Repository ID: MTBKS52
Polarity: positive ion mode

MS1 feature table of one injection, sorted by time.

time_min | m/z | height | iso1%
6.29 | 509.143 | 4.9e1 | 35
6.30 | 331.082 | 6.4e1 | 21
6.31 | 128.952 | 6.0e1 | -
6.32 | 431.138 | 7.3e1 | -
6.32 | 161.133 | 5.4e1 | -
6.33 | 613.161 | 4.3e1 | -
6.33 | 806.349 | 3.7e1 | -
6.34 | 457.112 | 3.7e1 | -
6.34 | 154.992 | 1.8e1 | -
6.35 | 515.115 | 3.4e1 | -
6.35 | 612.180 | 2.4e1 | -
6.36 | 669.189 | 7.8e1 | 46
6.36 | 111.983 | 2.5e1 | -
6.38 | 478.152 | 4.9e1 | -
6.40 | 556.163 | 3.8e1 | -
6.40 | 779.246 | 2.2e1 | -
6.40 | 177.056 | 2.1e1 | -
6.41 | 778.227 | 3.2e1 | -
6.41 | 115.964 | 2.2e1 | -
6.41 | 979.290 | 1.8e1 | -
6.42 | 873.177 | 7.0e1 | 52
6.44 | 111.987 | 2.0e1 | -
6.44 | 284.070 | 2.2e1 | -
6.46 | 100.509 | 2.1e1 | -
6.47 | 730.225 | 3.1e1 | -
6.48 | 115.969 | 1.6e1 | -
6.49 | 405.119 | 6.3e1 | -
6.49 | 893.810 | 2.3e1 | -
6.51 | 331.086 | 1.7e1 | -
6.52 | 894.144 | 2.0e1 | -
6.53 | 141.962 | 4.3e1 | -
6.53 | 111.983 | 2.8e1 | -
6.53 | 870.123 | 1.8e1 | -
6.55 | 791.285 | 2.3e1 | -
6.56 | 169.978 | 1.7e1 | -
6.58 | 115.969 | 1.7e1 | -
6.59 | 171.993 | 1.8e1 | -
6.60 | 154.994 | 2.1e1 | -
6.60 | 130.968 | 7.2e1 | -
6.61 | 145.933 | 1.6e1 | -
6.62 | 112.017 | 3.3e1 | -
6.66 | 128.952 | 6.1e1 | -
6.66 | 110.018 | 1.9e1 | -
6.73 | 141.961 | 4.1e1 | -
6.75 | 115.966 | 1.8e1 | -
6.76 | 100.508 | 1.9e1 | -
6.77 | 821.240 | 2.7e1 | -
6.78 | 141.964 | 4.4e1 | -
6.78 | 169.981 | 1.9e1 | -
6.83 | 877.259 | 1.6e1 | -
6.91 | 111.988 | 2.3e1 | -
6.91 | 241.885 | 1.6e1 | -
6.93 | 130.969 | 6.9e1 | -
6.93 | 186.959 | 4.7e1 | -
6.94 | 128.952 | 5.8e1 | -
6.96 | 111.983 | 2.4e1 | -
6.97 | 110.018 | 2.1e1 | -
6.97 | 154.993 | 2.0e1 | -
6.97 | 285.174 | 1.8e1 | -
6.98 | 616.296 | 2.1e1 | -
6.99 | 821.246 | 1.7e1 | -
6.99 | 631.150 | 3.5e1 | -
7.02 | 111.985 | 2.0e1 | -
7.02 | 171.995 | 1.8e1 | -
7.04 | 128.954 | 5.1e1 | -
7.04 | 110.019 | 2.2e1 | -
7.04 | 139.987 | 1.6e1 | -
7.06 | 141.962 | 5.0e1 | -
7.07 | 330.073 | 4.3e1 | -
7.08 | 186.962 | 4.2e1 | -
7.09 | 715.077 | 3.7e1 | -
7.09 | 234.032 | 1.6e1 | -
7.10 | 549.145 | 7.2e1 | -
7.10 | 112.016 | 3.1e1 | -
7.10 | 100.511 | 1.6e1 | -
7.12 | 909.299 | 2.7e1 | -
7.15 | 301.072 | 4.6e1 | -
7.15 | 424.158 | 2.5e1 | -
7.15 | 621.444 | 7.8e1 | 47
7.15 | 708.374 | 7.3e1 | -
7.15 | 692.370 | 5.7e1 | -
7.15 | 695.409 | 5.2e1 | -
7.15 | 717.370 | 4.5e1 | 53
7.15 | 346.259 | 4.1e1 | -
7.16 | 709.383 | 7.9e1 | -
7.16 | 487.345 | 7.8e1 | -
7.16 | 367.190 | 7.3e1 | -
7.16 | 159.118 | 7.2e1 | -
7.16 | 585.420 | 7.2e1 | 32
7.16 | 1091.517 | 7.1e1 | 84
7.16 | 311.223 | 6.2e1 | -
7.16 | 235.170 | 5.7e1 | -
7.16 | 360.275 | 5.7e1 | -
7.16 | 506.354 | 4.9e1 | -
7.16 | 374.293 | 4.8e1 | -
7.16 | 167.146 | 3.6e1 | -
7.16 | 732.354 | 3.0e1 | -
7.16 | 707.379 | 2.5e1 | -
7.16 | 1039.605 | 2.0e1 | -
7.17 | 213.151 | 6.9e1 | -
7.17 | 177.128 | 6.8e1 | 17
7.17 | 267.071 | 4.8e1 | -
7.17 | 387.150 | 4.4e1 | -
7.17 | 594.287 | 3.9e1 | -
7.17 | 133.100 | 3.5e1 | -
7.17 | 239.185 | 3.2e1 | -
7.17 | 150.139 | 2.5e1 | -
7.17 | 223.134 | 1.8e1 | -
7.17 | 125.100 | 1.7e1 | -
7.17 | 766.301 | 1.6e1 | -
7.18 | 135.118 | 4.1e1 | -
7.19 | 764.289 | 2.2e1 | -
7.20 | 558.182 | 3.7e1 | -
7.21 | 477.291 | 1.9e1 | -
7.22 | 186.962 | 4.5e1 | -
7.24 | 139.990 | 2.2e1 | -
7.24 | 154.993 | 1.6e1 | -
7.25 | 156.971 | 1.8e1 | -
7.26 | 616.285 | 2.6e1 | -
7.28 | 659.139 | 2.4e1 | 54
7.29 | 111.987 | 2.0e1 | -
7.31 | 171.996 | 1.8e1 | -
7.31 | 549.137 | 4.7e1 | -
7.32 | 154.990 | 1.9e1 | -
7.32 | 100.510 | 1.7e1 | -
7.37 | 110.019 | 2.4e1 | -
7.38 | 141.960 | 3.7e1 | -
7.38 | 115.966 | 2.3e1 | -
7.39 | 186.961 | 4.5e1 | -
7.39 | 139.986 | 1.7e1 | -
7.40 | 112.018 | 3.3e1 | -
7.40 | 145.929 | 1.7e1 | -
7.42 | 331.073 | 1.6e1 | -
7.42 | 186.958 | 6.0e1 | -
7.42 | 111.984 | 2.8e1 | -
7.44 | 113.965 | 6.8e1 | -
7.45 | 141.959 | 3.0e1 | -
7.48 | 112.015 | 3.4e1 | -
7.49 | 139.991 | 2.0e1 | -
7.51 | 285.066 | 4.1e1 | -
7.51 | 287.062 | 2.3e1 | -
7.52 | 510.192 | 7.7e1 | 51
7.52 | 283.065 | 6.3e1 | -
7.52 | 238.066 | 6.1e1 | -
7.52 | 251.127 | 5.8e1 | -
7.52 | 324.090 | 3.9e1 | -
7.52 | 211.136 | 3.4e1 | -
7.53 | 183.140 | 2.2e1 | -
7.53 | 148.123 | 1.9e1 | -
7.53 | 193.122 | 1.8e1 | -
7.53 | 115.967 | 1.7e1 | -
7.54 | 615.312 | 2.8e1 | -
7.55 | 612.296 | 7.7e1 | -
7.55 | 613.306 | 5.3e1 | -
7.57 | 525.136 | 3.4e1 | -
7.57 | 1103.586 | 1.7e1 | -
7.58 | 389.167 | 5.0e1 | -
7.58 | 376.305 | 4.5e1 | -
7.59 | 1097.568 | 7.1e1 | 99
7.59 | 267.069 | 5.1e1 | 30
7.59 | 426.174 | 4.4e1 | -
7.59 | 779.322 | 2.4e1 | -
7.59 | 1109.567 | 2.0e1 | -
7.59 | 135.116 | 6.7e1 | -
7.59 | 348.277 | 6.1e1 | -
7.59 | 699.430 | 5.4e1 | -
7.59 | 133.102 | 5.2e1 | -
7.59 | 1044.651 | 4.9e1 | -
7.59 | 259.209 | 4.1e1 | 27
7.59 | 151.114 | 3.9e1 | -
7.59 | 696.391 | 3.8e1 | -
7.59 | 1102.553 | 2.8e1 | -
7.59 | 736.392 | 2.8e1 | 68
7.59 | 722.396 | 2.7e1 | -
7.59 | 705.449 | 1.6e1 | -
7.60 | 159.120 | 7.9e1 | -
7.60 | 607.461 | 6.8e1 | 39
7.60 | 625.473 | 6.1e1 | -
7.60 | 167.145 | 5.4e1 | -
7.60 | 710.408 | 4.3e1 | -
7.60 | 171.104 | 3.6e1 | -
7.60 | 376.311 | 3.6e1 | -
7.61 | 369.200 | 5.8e1 | -
7.61 | 362.291 | 4.8e1 | -
7.61 | 389.161 | 4.2e1 | -
7.62 | 613.307 | 4.9e1 | -
7.63 | 165.128 | 4.4e1 | -
7.63 | 111.981 | 2.0e1 | -
7.64 | 112.016 | 3.4e1 | -
7.67 | 600.315 | 3.6e1 | -
7.68 | 275.082 | 1.8e1 | -
7.69 | 749.313 | 7.9e1 | -
7.69 | 273.081 | 5.8e1 | -
7.69 | 481.240 | 4.3e1 | -
7.69 | 198.160 | 3.7e1 | -
7.69 | 536.160 | 3.1e1 | -
7.70 | 119.086 | 8.0e1 | -
7.70 | 750.313 | 7.1e1 | -
7.70 | 452.223 | 6.0e1 | -
7.70 | 227.127 | 4.1e1 | -
7.70 | 137.097 | 2.9e1 | -
7.70 | 107.086 | 2.5e1 | -
7.70 | 215.166 | 2.5e1 | -
7.70 | 718.370 | 2.1e1 | -
7.70 | 109.101 | 2.0e1 | -
7.70 | 137.133 | 7.9e1 | 14
7.70 | 133.104 | 6.7e1 | -
7.70 | 480.237 | 6.5e1 | -
7.70 | 121.100 | 3.8e1 | -
7.70 | 105.072 | 3.8e1 | -
7.70 | 268.079 | 3.7e1 | -
7.70 | 536.151 | 3.0e1 | -
7.70 | 123.081 | 2.8e1 | -
7.72 | 552.334 | 3.0e1 | -
7.75 | 115.964 | 1.7e1 | -
7.78 | 141.962 | 5.1e1 | -
7.78 | 186.958 | 4.2e1 | -
7.79 | 111.983 | 2.4e1 | -
7.84 | 351.218 | 2.2e1 | -
7.89 | 552.329 | 3.2e1 | -
7.89 | 115.966 | 2.0e1 | -
7.90 | 154.991 | 2.1e1 | -
7.90 | 172.000 | 1.9e1 | -
7.91 | 110.019 | 2.8e1 | -
7.91 | 524.269 | 1.8e1 | -
7.92 | 111.986 | 2.8e1 | -
7.99 | 186.960 | 5.4e1 | -
8.03 | 115.967 | 2.5e1 | -
8.03 | 141.960 | 3.6e1 | -
8.04 | 113.964 | 6.3e1 | -
8.05 | 141.965 | 4.2e1 | -
8.05 | 169.980 | 1.7e1 | -
8.08 | 128.953 | 6.6e1 | -
8.08 | 576.150 | 1.8e1 | -
8.11 | 159.968 | 1.6e1 | -
8.14 | 149.024 | 2.9e1 | -
8.16 | 115.965 | 2.1e1 | -
8.18 | 569.170 | 2.9e1 | 59
8.20 | 112.962 | 1.8e1 | -
8.26 | 115.968 | 2.3e1 | -
8.29 | 169.982 | 2.2e1 | -
8.35 | 139.990 | 2.5e1 | -
8.36 | 130.968 | 7.6e1 | -
8.40 | 115.966 | 2.4e1 | -
8.43 | 353.231 | 1.8e1 | -
8.43 | 171.995 | 1.7e1 | -
8.46 | 110.019 | 2.8e1 | -
8.46 | 169.980 | 2.1e1 | -
8.46 | 184.986 | 1.7e1 | -
8.49 | 139.990 | 2.4e1 | -
8.50 | 324.225 | 4.2e1 | -
8.50 | 112.959 | 1.6e1 | -
8.52 | 265.108 | 5.3e1 | -
8.53 | 154.996 | 1.9e1 | -
8.56 | 154.988 | 2.7e1 | -
8.61 | 112.962 | 1.9e1 | -
8.62 | 432.248 | 1.8e1 | -
8.63 | 115.968 | 2.3e1 | -
8.63 | 143.961 | 1.7e1 | -
8.68 | 271.279 | 2.5e1 | -
8.68 | 291.195 | 1.9e1 | -
8.68 | 265.110 | 5.8e1 | -
8.68 | 186.960 | 5.2e1 | -
8.72 | 111.986 | 2.6e1 | -
8.73 | 182.986 | 1.9e1 | -
8.73 | 169.976 | 1.7e1 | -
8.73 | 171.998 | 1.6e1 | -
8.74 | 536.341 | 3.2e1 | -
8.77 | 169.981 | 2.1e1 | -
8.82 | 230.250 | 2.0e1 | -
8.82 | 241.892 | 1.7e1 | -
8.86 | 154.991 | 2.4e1 | -
8.87 | 476.277 | 2.7e1 | -
8.89 | 235.168 | 1.7e1 | -
8.90 | 275.204 | 6.8e1 | -
8.90 | 333.209 | 3.7e1 | -
8.92 | 141.962 | 4.5e1 | -
8.92 | 154.993 | 1.8e1 | -
8.95 | 169.979 | 2.1e1 | -
8.96 | 110.019 | 2.8e1 | -
8.96 | 111.987 | 2.3e1 | -
8.97 | 184.988 | 1.6e1 | -
8.98 | 241.887 | 1.7e1 | -
8.99 | 186.961 | 4.4e1 | -
8.99 | 291.204 | 2.7e1 | -
9.02 | 169.984 | 1.7e1 | -
9.06 | 186.957 | 3.7e1 | -
9.08 | 169.980 | 1.9e1 | -
9.08 | 154.991 | 1.8e1 | -
9.11 | 405.217 | 7.5e1 | -
9.11 | 488.263 | 4.5e1 | -
9.11 | 828.282 | 3.7e1 | -
9.12 | 475.248 | 7.0e1 | -
9.12 | 366.044 | 4.5e1 | -
9.12 | 147.065 | 3.7e1 | -
9.12 | 490.233 | 3.2e1 | -
9.12 | 321.043 | 3.1e1 | -
9.12 | 235.005 | 2.4e1 | -
9.12 | 811.320 | 2.3e1 | -
9.12 | 247.008 | 2.1e1 | -
9.12 | 425.137 | 7.3e1 | 28
9.12 | 369.172 | 6.5e1 | -
9.12 | 147.068 | 3.3e1 | -
9.12 | 441.099 | 2.2e1 | -
9.12 | 129.056 | 2.1e1 | -
9.12 | 263.098 | 2.0e1 | -
9.12 | 265.106 | 1.8e1 | -
9.13 | 440.102 | 2.1e1 | -
9.13 | 221.044 | 1.7e1 | -
9.16 | 154.987 | 2.3e1 | -
9.17 | 288.294 | 7.4e1 | 21
9.17 | 115.967 | 2.3e1 | -
9.18 | 391.286 | 3.1e1 | -
9.18 | 111.983 | 2.6e1 | -
9.18 | 449.283 | 1.7e1 | -
9.19 | 258.247 | 4.8e1 | -
9.20 | 186.960 | 4.5e1 | -
9.21 | 110.019 | 3.2e1 | -
9.21 | 241.888 | 2.0e1 | -
9.25 | 169.979 | 1.6e1 | -
9.26 | 111.987 | 2.0e1 | -
9.27 | 184.988 | 1.7e1 | -
9.33 | 128.954 | 5.4e1 | -
9.33 | 111.521 | 1.7e1 | -
9.36 | 115.968 | 2.1e1 | -
9.37 | 275.204 | 2.6e1 | -
9.38 | 141.964 | 5.0e1 | -
9.38 | 182.986 | 2.1e1 | -
9.41 | 141.962 | 4.1e1 | -
9.41 | 288.293 | 3.3e1 | -
9.41 | 110.020 | 2.4e1 | -
9.41 | 111.983 | 2.0e1 | -
9.42 | 111.521 | 1.8e1 | -
9.42 | 169.978 | 1.6e1 | -
9.45 | 110.018 | 2.6e1 | -
9.52 | 111.985 | 2.3e1 | -
9.58 | 333.207 | 2.8e1 | -
9.61 | 139.991 | 2.7e1 | -
9.61 | 186.961 | 3.7e1 | -
9.62 | 110.018 | 3.2e1 | -
9.64 | 139.994 | 2.9e1 | -
9.64 | 100.509 | 2.1e1 | -
9.66 | 141.960 | 3.9e1 | -
9.67 | 130.967 | 4.2e1 | -
9.67 | 194.118 | 2.4e1 | -
9.68 | 186.957 | 5.0e1 | -
9.70 | 143.964 | 2.0e1 | -
9.72 | 293.216 | 3.0e1 | -
9.72 | 333.207 | 4.5e1 | -
9.74 | 184.983 | 2.4e1 | -
9.74 | 141.000 | 1.6e1 | -
9.76 | 111.987 | 1.9e1 | -
9.76 | 169.981 | 1.7e1 | -
9.77 | 154.987 | 1.8e1 | -
9.79 | 130.969 | 4.4e1 | -
9.79 | 241.887 | 1.7e1 | -
9.79 | 182.990 | 1.6e1 | -
9.80 | 943.907 | 1.8e1 | -
9.81 | 953.296 | 2.3e1 | -
9.81 | 953.501 | 2.1e1 | -
9.81 | 953.111 | 1.8e1 | -
9.83 | 1179.142 | 2.1e1 | 114
9.83 | 1191.393 | 2.1e1 | -
9.85 | 1179.384 | 2.6e1 | -
9.86 | 115.967 | 2.7e1 | -
9.86 | 143.963 | 1.9e1 | -
9.87 | 293.220 | 2.3e1 | -
9.88 | 953.311 | 1.9e1 | -
9.89 | 184.081 | 2.0e1 | -
9.90 | 139.990 | 2.8e1 | -
9.94 | 141.962 | 3.7e1 | -
9.94 | 186.959 | 4.3e1 | -
9.96 | 115.964 | 1.8e1 | -
10.00 | 100.508 | 2.4e1 | -
10.01 | 154.992 | 1.9e1 | -
10.02 | 186.964 | 4.2e1 | -
10.03 | 184.985 | 2.9e1 | -
10.09 | 437.196 | 4.8e1 | -
10.10 | 139.993 | 2.4e1 | -
10.12 | 141.966 | 4.3e1 | -
10.14 | 241.889 | 1.8e1 | -
10.16 | 130.969 | 3.8e1 | -
10.16 | 293.211 | 3.0e1 | -
10.17 | 100.508 | 2.3e1 | -
10.17 | 191.182 | 2.3e1 | -
10.17 | 111.521 | 2.0e1 | -
10.18 | 360.311 | 5.7e1 | -
10.18 | 186.963 | 3.4e1 | -
10.18 | 111.983 | 2.1e1 | -
10.19 | 360.315 | 4.5e1 | -
10.19 | 184.986 | 2.2e1 | -
10.19 | 115.963 | 2.0e1 | -
10.19 | 182.978 | 1.8e1 | -
10.21 | 111.119 | 1.6e1 | -
10.22 | 128.953 | 3.7e1 | -
10.24 | 1032.529 | 4.5e1 | -
10.24 | 277.221 | 2.8e1 | -
10.27 | 295.227 | 3.7e1 | -
10.27 | 191.181 | 3.5e1 | -
10.27 | 297.243 | 2.7e1 | -
